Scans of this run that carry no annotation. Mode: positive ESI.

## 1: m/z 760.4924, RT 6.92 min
mz | relative abundance
95.0558 | 0.05
123.0904 | 0.06
154.9853 | 0.06
163.9869 | 0.09
167.9585 | 0.09
184.0535 | 0.91
185.0562 | 0.15
185.9704 | 0.07
263.2224 | 0.14
264.2268 | 0.06
337.2642 | 0.11
439.2181 | 0.06
461.1987 | 0.05
480.2377 | 0.04
504.2430 | 0.06
575.5054 | 0.24
576.5034 | 0.17
577.5054 | 0.05
599.5024 | 0.91
600.5056 | 0.44
601.5107 | 0.18
602.5167 | 0.05
623.4985 | 0.06
757.4319 | 0.07
757.5598 | 0.12
758.4440 | 0.05
758.5648 | 0.04
760.4895 | 1.00

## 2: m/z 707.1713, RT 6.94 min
mz | relative abundance
149.0229 | 0.01
154.9888 | 0.01
193.0621 | 0.01
197.0632 | 0.01
223.0469 | 0.01
224.0499 | 0.01
225.0361 | 0.01
277.2011 | 0.01
285.0112 | 0.01
299.0511 | 0.01
300.0483 | 0.01
301.0497 | 0.03
355.0582 | 0.03
356.0640 | 0.04
357.0614 | 0.05
359.0190 | 0.01
371.0979 | 0.01
373.0885 | 0.01
430.0798 | 0.01
431.0839 | 0.01
551.3226 | 0.02
607.3984 | 0.01
613.4781 | 0.02
663.4537 | 0.01
664.4565 | 0.01
705.4230 | 0.01
705.4982 | 0.01
707.1701 | 1.00

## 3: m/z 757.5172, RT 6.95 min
mz | relative abundance
184.0535 | 1.00
185.0557 | 0.07
337.2651 | 0.05
575.5020 | 0.11
599.5025 | 0.51
600.5052 | 0.23
601.5120 | 0.08

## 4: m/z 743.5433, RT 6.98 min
mz | relative abundance
95.0559 | 0.05
163.9865 | 0.10
263.2216 | 0.07
306.2655 | 0.05
337.2633 | 0.05
461.2003 | 0.14
462.2047 | 0.05
577.5123 | 0.04
599.5015 | 0.21
600.5079 | 0.08
601.5179 | 1.00
602.5219 | 0.39
603.5260 | 0.15
697.4698 | 0.05
740.5092 | 0.07
741.4472 | 0.39

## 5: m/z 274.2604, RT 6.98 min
mz | relative abundance
70.0337 | 0.05
88.0467 | 0.06
106.0590 | 0.15
117.0432 | 0.07
178.0532 | 0.07
191.0652 | 0.05
203.0639 | 0.07
230.1321 | 0.05
231.2320 | 0.05
233.1160 | 0.09
254.2315 | 0.07
256.2477 | 0.13
274.2607 | 1.00

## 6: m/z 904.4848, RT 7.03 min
mz | relative abundance
104.0787 | 0.05
184.0548 | 0.10
303.9756 | 0.06
305.9689 | 1.00
306.9681 | 0.17
575.5063 | 0.04
597.4812 | 0.05
599.5029 | 0.04
738.5056 | 0.10
739.5151 | 0.04
803.5436 | 0.04
804.5505 | 0.06
904.4826 | 0.45

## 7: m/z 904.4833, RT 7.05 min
mz | relative abundance
184.0535 | 0.13
303.9721 | 0.06
305.9680 | 1.00
306.9701 | 0.18
599.5034 | 0.05
738.5040 | 0.11
804.5518 | 0.05
904.4818 | 0.36

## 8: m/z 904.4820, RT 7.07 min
mz | relative abundance
184.0535 | 0.12
303.9773 | 0.06
305.9689 | 1.00
306.9693 | 0.16
307.9702 | 0.04
738.5098 | 0.05
904.4814 | 0.40

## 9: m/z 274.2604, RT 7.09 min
mz | relative abundance
88.0471 | 0.07
91.0227 | 0.08
100.0470 | 0.04
105.0401 | 0.09
106.0587 | 0.27
115.0271 | 0.06
129.0466 | 0.05
163.0851 | 0.05
179.0745 | 0.04
191.0659 | 0.09
192.0687 | 0.04
218.0896 | 0.05
230.1222 | 0.04
233.1177 | 0.10
256.2454 | 0.18
257.2523 | 0.06
274.2613 | 1.00

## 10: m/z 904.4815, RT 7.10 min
mz | relative abundance
184.0541 | 0.10
303.9718 | 0.05
305.9680 | 1.00
306.9707 | 0.18
307.9672 | 0.05
597.4836 | 0.05
738.5095 | 0.07
904.4821 | 0.45

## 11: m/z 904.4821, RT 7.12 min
mz | relative abundance
104.0784 | 0.07
184.0529 | 0.10
289.9703 | 0.05
303.9707 | 0.05
305.9687 | 1.00
306.9689 | 0.17
307.9727 | 0.05
738.5042 | 0.05
904.4847 | 0.35

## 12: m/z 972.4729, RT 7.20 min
mz | relative abundance
146.9585 | 0.25
599.5049 | 0.06
600.5038 | 0.04
621.4831 | 0.27
622.4902 | 0.11
745.4812 | 0.32
746.4851 | 0.16
747.4875 | 0.06
804.5567 | 1.00
805.5613 | 0.54
806.5638 | 0.13

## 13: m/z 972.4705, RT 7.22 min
mz | relative abundance
146.9575 | 0.13
599.5045 | 0.06
621.4839 | 0.26
622.4887 | 0.14
745.4810 | 0.34
746.4878 | 0.16
747.4885 | 0.05
804.5565 | 1.00
805.5613 | 0.41
806.5607 | 0.11

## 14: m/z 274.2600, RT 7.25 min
mz | relative abundance
88.0433 | 0.08
106.0596 | 0.13
117.0459 | 0.10
122.0558 | 0.04
155.0634 | 0.07
178.0569 | 0.05
191.0674 | 0.06
218.0887 | 0.06
256.2459 | 0.19
274.2612 | 1.00

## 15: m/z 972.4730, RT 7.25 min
mz | relative abundance
146.9571 | 0.12
599.5055 | 0.14
621.4858 | 0.32
622.4844 | 0.10
745.4816 | 0.49
746.4923 | 0.19
747.4906 | 0.07
804.4830 | 0.05
804.5553 | 1.00
805.5585 | 0.59
806.5602 | 0.15

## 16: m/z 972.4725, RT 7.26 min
mz | relative abundance
86.0636 | 0.05
146.9595 | 0.16
599.4998 | 0.09
600.5070 | 0.07
621.4860 | 0.30
622.4902 | 0.10
623.4915 | 0.04
745.4805 | 0.34
746.4860 | 0.11
747.4886 | 0.05
804.5568 | 1.00
805.5571 | 0.59
806.5592 | 0.18

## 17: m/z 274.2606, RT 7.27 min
mz | relative abundance
91.0245 | 0.04
102.0653 | 0.05
106.0585 | 0.09
117.0445 | 0.04
141.0508 | 0.04
155.0625 | 0.04
176.0443 | 0.04
205.0845 | 0.05
230.1201 | 0.04
233.1184 | 0.09
256.2482 | 0.23
274.2603 | 1.00

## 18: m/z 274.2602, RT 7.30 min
mz | relative abundance
70.0334 | 0.08
88.0454 | 0.10
91.0262 | 0.09
105.0431 | 0.07
117.0431 | 0.05
148.0650 | 0.06
155.0628 | 0.05
191.0669 | 0.13
203.0668 | 0.08
218.0909 | 0.05
230.1233 | 0.07
233.1178 | 0.05
256.2497 | 0.22
257.2494 | 0.05
272.1949 | 0.05
274.2602 | 1.00

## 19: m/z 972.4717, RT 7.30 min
mz | relative abundance
146.9598 | 0.17
599.5041 | 0.11
621.4860 | 0.19
622.4893 | 0.13
745.4798 | 0.41
746.4862 | 0.20
804.5558 | 1.00
805.5583 | 0.47
806.5694 | 0.15

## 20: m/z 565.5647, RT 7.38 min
mz | relative abundance
281.2827 | 0.19
282.2667 | 1.00
283.2704 | 0.21
299.2936 | 0.28
300.2966 | 0.05
309.3149 | 0.17
310.2991 | 1.00
311.3029 | 0.23
327.3252 | 0.22
565.5684 | 0.10

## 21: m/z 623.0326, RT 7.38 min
mz | relative abundance
281.2858 | 0.05
282.2649 | 0.14
289.9312 | 0.05
299.2900 | 0.07
309.3110 | 0.05
310.2972 | 0.06
327.3305 | 0.05
331.9387 | 0.08
349.9581 | 0.04
351.9502 | 0.07
354.9370 | 0.04
393.9611 | 0.16
395.9573 | 0.04
413.9700 | 0.19
415.9629 | 0.10
455.9803 | 0.13
475.9859 | 0.13
477.9875 | 0.23
478.9893 | 0.05
540.0037 | 0.78
541.0074 | 0.09
558.0125 | 0.22
559.0116 | 0.04
565.5607 | 0.08
602.0265 | 0.04
621.4261 | 0.04
623.0317 | 1.00

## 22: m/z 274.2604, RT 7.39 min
mz | relative abundance
88.0461 | 0.15
91.0274 | 0.05
105.0422 | 0.08
106.0592 | 0.11
117.0420 | 0.09
147.0713 | 0.05
155.0613 | 0.05
178.0598 | 0.07
193.0849 | 0.06
203.0637 | 0.05
233.1147 | 0.07
254.2308 | 0.06
256.2496 | 0.10
272.2494 | 0.05
274.2616 | 1.00

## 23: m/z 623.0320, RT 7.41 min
mz | relative abundance
125.9641 | 0.04
167.9805 | 0.04
269.9189 | 0.04
282.2660 | 0.11
289.9276 | 0.05
299.2942 | 0.08
309.3115 | 0.03
310.2979 | 0.11
311.2962 | 0.03
327.3263 | 0.06
331.9468 | 0.06
351.9521 | 0.04
371.9568 | 0.04
393.9617 | 0.20
395.9584 | 0.06
413.9706 | 0.07
415.9640 | 0.08
455.9821 | 0.08
457.9778 | 0.05
475.9915 | 0.14
477.9826 | 0.25
540.0045 | 0.83
541.0104 | 0.09
558.0135 | 0.23
559.0082 | 0.04
565.5636 | 0.06
621.4207 | 0.04
623.0308 | 1.00

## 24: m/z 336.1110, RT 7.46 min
mz | relative abundance
81.0413 | 0.06
123.0171 | 0.05
123.0547 | 0.05
176.0432 | 0.05
296.3211 | 0.07
308.0766 | 0.06
336.1102 | 1.00

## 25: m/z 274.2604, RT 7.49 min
mz | relative abundance
79.0204 | 0.04
88.0460 | 0.07
91.0240 | 0.08
102.0612 | 0.04
105.0427 | 0.05
106.0598 | 0.17
155.0641 | 0.08
191.0685 | 0.09
203.0664 | 0.05
204.0743 | 0.05
218.0893 | 0.05
230.2337 | 0.06
232.1129 | 0.06
233.1166 | 0.06
254.2306 | 0.05
256.2458 | 0.19
274.2593 | 1.00

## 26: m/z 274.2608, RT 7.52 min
mz | relative abundance
91.0240 | 0.06
106.0579 | 0.09
129.0436 | 0.04
191.0647 | 0.04
254.2278 | 0.04
256.2509 | 0.14
272.1413 | 0.05
274.2600 | 1.00

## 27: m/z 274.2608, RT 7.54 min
mz | relative abundance
70.0336 | 0.09
84.0480 | 0.06
88.0454 | 0.14
106.0580 | 0.08
117.0439 | 0.06
139.0580 | 0.05
149.0725 | 0.05
174.0799 | 0.04
191.0665 | 0.07
212.2192 | 0.07
218.0912 | 0.07
233.1132 | 0.05
254.2350 | 0.08
256.2480 | 0.19
274.2607 | 1.00

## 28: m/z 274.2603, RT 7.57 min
mz | relative abundance
88.0453 | 0.11
105.0417 | 0.07
106.0566 | 0.09
117.0439 | 0.07
129.0440 | 0.04
176.0450 | 0.03
191.0671 | 0.10
212.2181 | 0.04
218.0910 | 0.12
230.1234 | 0.06
231.1109 | 0.04
256.2493 | 0.13
274.2602 | 1.00

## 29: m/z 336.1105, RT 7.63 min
mz | relative abundance
107.0594 | 0.05
277.1569 | 0.06
279.1446 | 0.10
296.3145 | 0.05
336.1096 | 1.00

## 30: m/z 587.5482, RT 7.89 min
mz | relative abundance
105.0387 | 0.01
123.0153 | 0.03
160.9952 | 0.02
181.0632 | 0.02
184.9660 | 0.03
193.0661 | 0.02
195.0834 | 0.02
206.0233 | 0.02
209.0632 | 0.02
231.0805 | 0.02
237.0937 | 0.01
338.0429 | 0.02
377.2224 | 0.02
584.2794 | 0.02
584.5207 | 0.01
585.2867 | 0.02
585.4541 | 0.02
585.5429 | 0.02
587.5494 | 1.00

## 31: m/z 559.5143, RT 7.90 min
mz | relative abundance
123.0131 | 0.04
184.8683 | 0.04
209.0613 | 0.04
369.1822 | 0.03
557.3200 | 0.03
557.4432 | 0.05
557.4897 | 0.05
559.5127 | 1.00

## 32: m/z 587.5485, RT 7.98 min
mz | relative abundance
137.0374 | 0.02
162.0300 | 0.02
164.9939 | 0.02
177.0332 | 0.01
184.9597 | 0.03
193.0662 | 0.02
226.9316 | 0.02
279.1489 | 0.02
441.1987 | 0.02
531.4883 | 0.02
584.5074 | 0.02
585.4445 | 0.03
585.5215 | 0.02
587.5463 | 1.00

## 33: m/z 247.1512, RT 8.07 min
mz | relative abundance
83.0283 | 0.08
86.0665 | 0.07
107.0319 | 0.10
124.0618 | 1.00
125.0644 | 0.14
147.0703 | 0.05
148.0647 | 0.19

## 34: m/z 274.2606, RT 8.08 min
mz | relative abundance
88.0460 | 0.12
105.0416 | 0.04
106.0606 | 0.04
191.0644 | 0.06
205.0782 | 0.03
233.1239 | 0.03
254.2362 | 0.06
256.2478 | 0.18
274.2607 | 1.00

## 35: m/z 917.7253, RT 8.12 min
mz | relative abundance
146.9601 | 0.03
173.1098 | 0.02
176.0484 | 0.03
317.1993 | 0.06
319.2108 | 0.17
320.2026 | 0.03
599.4922 | 0.04
600.4980 | 0.02
602.5093 | 0.03
617.5211 | 0.03
621.4997 | 0.04
622.4830 | 0.02
623.5187 | 0.03
635.4622 | 0.02
637.4811 | 0.14
638.4912 | 0.07
639.4974 | 0.07
745.4817 | 0.03
804.5654 | 0.07
915.4647 | 0.02
915.7088 | 0.14
915.7966 | 0.03
917.7261 | 1.00

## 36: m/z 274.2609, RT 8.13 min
mz | relative abundance
88.0466 | 0.06
106.0568 | 0.12
117.0431 | 0.04
179.0637 | 0.04
191.0664 | 0.07
205.0848 | 0.05
212.2214 | 0.03
230.1195 | 0.05
233.1163 | 0.03
256.2482 | 0.15
257.2542 | 0.05
274.2598 | 1.00

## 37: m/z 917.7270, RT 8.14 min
mz | relative abundance
123.0131 | 0.03
197.0573 | 0.02
238.1012 | 0.02
317.1907 | 0.03
319.2131 | 0.21
320.2105 | 0.04
599.4982 | 0.04
602.5294 | 0.02
616.4949 | 0.03
637.4845 | 0.14
638.4847 | 0.10
639.4716 | 0.03
915.5005 | 0.02
915.7086 | 0.18
917.7271 | 1.00

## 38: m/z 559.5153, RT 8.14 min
mz | relative abundance
64.9448 | 0.04
162.0262 | 0.03
174.9911 | 0.02
176.0432 | 0.02
184.9594 | 0.03
223.0797 | 0.02
556.5199 | 0.02
557.2944 | 0.05
557.4370 | 0.03
559.5162 | 1.00

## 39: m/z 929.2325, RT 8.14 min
mz | relative abundance
80.9170 | 0.05
146.9584 | 0.06
281.0421 | 0.06
284.9974 | 0.05
299.0488 | 0.10
355.0615 | 0.17
356.0589 | 0.09
357.0599 | 0.15
359.0370 | 0.06
371.0922 | 0.06
372.0914 | 0.07
429.0799 | 0.10
445.1111 | 0.05
762.4919 | 0.05
804.5583 | 0.17
916.7061 | 0.05
925.7753 | 0.07
929.2296 | 1.00

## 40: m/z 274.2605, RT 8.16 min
mz | relative abundance
88.0476 | 0.05
102.0626 | 0.06
106.0590 | 0.13
107.0611 | 0.04
117.0472 | 0.04
141.0479 | 0.03
146.9767 | 0.03
148.0638 | 0.06
191.0659 | 0.05
204.0431 | 0.03
204.0802 | 0.03
205.0836 | 0.05
230.2316 | 0.08
231.1057 | 0.03
233.1236 | 0.03
254.2323 | 0.07
256.2484 | 0.21
274.2604 | 1.00

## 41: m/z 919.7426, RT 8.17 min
mz | relative abundance
319.2146 | 0.24
637.4812 | 0.17
638.4811 | 0.09
639.4954 | 0.04
804.5483 | 0.09
916.7081 | 0.09
917.7271 | 1.00
919.7444 | 0.88

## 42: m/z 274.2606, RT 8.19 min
mz | relative abundance
88.0453 | 0.13
91.0246 | 0.05
102.0643 | 0.04
105.0415 | 0.11
106.0602 | 0.06
155.0642 | 0.03
191.0680 | 0.05
218.0942 | 0.03
230.1264 | 0.04
230.2296 | 0.05
231.1256 | 0.04
256.2480 | 0.14
257.2549 | 0.04
274.2605 | 1.00

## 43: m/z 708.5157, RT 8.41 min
mz | relative abundance
176.0472 | 0.09
209.0611 | 0.06
293.1209 | 0.04
437.1927 | 0.04
439.2001 | 0.16
440.1962 | 0.08
495.2628 | 0.61
496.2668 | 0.25
551.3256 | 1.00
552.3309 | 0.30
553.3289 | 0.08
607.3938 | 0.92
608.3928 | 0.37
609.3994 | 0.08
663.4542 | 0.71
664.4578 | 0.50
665.4592 | 0.12
666.4948 | 0.05
705.3539 | 0.07
706.4559 | 0.05

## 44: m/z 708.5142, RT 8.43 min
mz | relative abundance
439.1965 | 0.19
440.1953 | 0.05
495.2626 | 0.87
496.2649 | 0.32
551.3256 | 1.00
552.3312 | 0.47
553.3314 | 0.10
607.3919 | 0.99
608.3916 | 0.45
609.3976 | 0.10
663.4545 | 0.96
664.4573 | 0.49
665.4568 | 0.08
708.5172 | 0.10

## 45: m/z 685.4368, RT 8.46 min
mz | relative abundance
685.2786 | 0.01
685.3343 | 0.01
685.4365 | 1.00

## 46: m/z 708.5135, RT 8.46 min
mz | relative abundance
439.1980 | 0.13
495.2607 | 0.77
496.2645 | 0.24
497.2684 | 0.05
551.3278 | 0.93
552.3295 | 0.40
553.3286 | 0.07
607.3911 | 1.00
608.3926 | 0.40
609.3938 | 0.08
663.4523 | 0.68
664.4587 | 0.37
665.4644 | 0.08
708.5140 | 0.06

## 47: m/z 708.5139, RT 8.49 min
mz | relative abundance
439.1976 | 0.12
495.2622 | 0.73
496.2669 | 0.21
551.3268 | 1.00
552.3301 | 0.38
553.3383 | 0.06
607.3907 | 0.97
608.3928 | 0.43
609.3954 | 0.08
663.4539 | 0.81
664.4562 | 0.41
665.4594 | 0.11
708.5164 | 0.06

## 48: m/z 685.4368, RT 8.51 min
mz | relative abundance
685.4371 | 1.00

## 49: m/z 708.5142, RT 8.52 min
mz | relative abundance
439.1977 | 0.12
440.2001 | 0.05
495.2629 | 0.73
496.2668 | 0.25
497.2694 | 0.04
551.3258 | 0.91
552.3301 | 0.38
553.3342 | 0.07
607.3907 | 1.00
608.3936 | 0.41
609.3978 | 0.11
663.4547 | 0.81
664.4590 | 0.40
665.4627 | 0.10
708.5112 | 0.05

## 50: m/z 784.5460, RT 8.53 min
mz | relative abundance
105.0417 | 0.26
122.0707 | 0.28
123.0691 | 0.05
124.0617 | 0.29
184.0533 | 1.00
185.0561 | 0.06
495.2611 | 0.06
551.3259 | 0.10
607.3923 | 0.13
608.3928 | 0.07
663.4561 | 0.12
664.4583 | 0.08
782.5730 | 0.10

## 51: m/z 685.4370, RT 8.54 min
mz | relative abundance
685.4374 | 1.00

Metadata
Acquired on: impact HD
Run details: run type: pooled QC
Dataset: Mount Pisgah Mushrooms 2019 Samples
MassIVE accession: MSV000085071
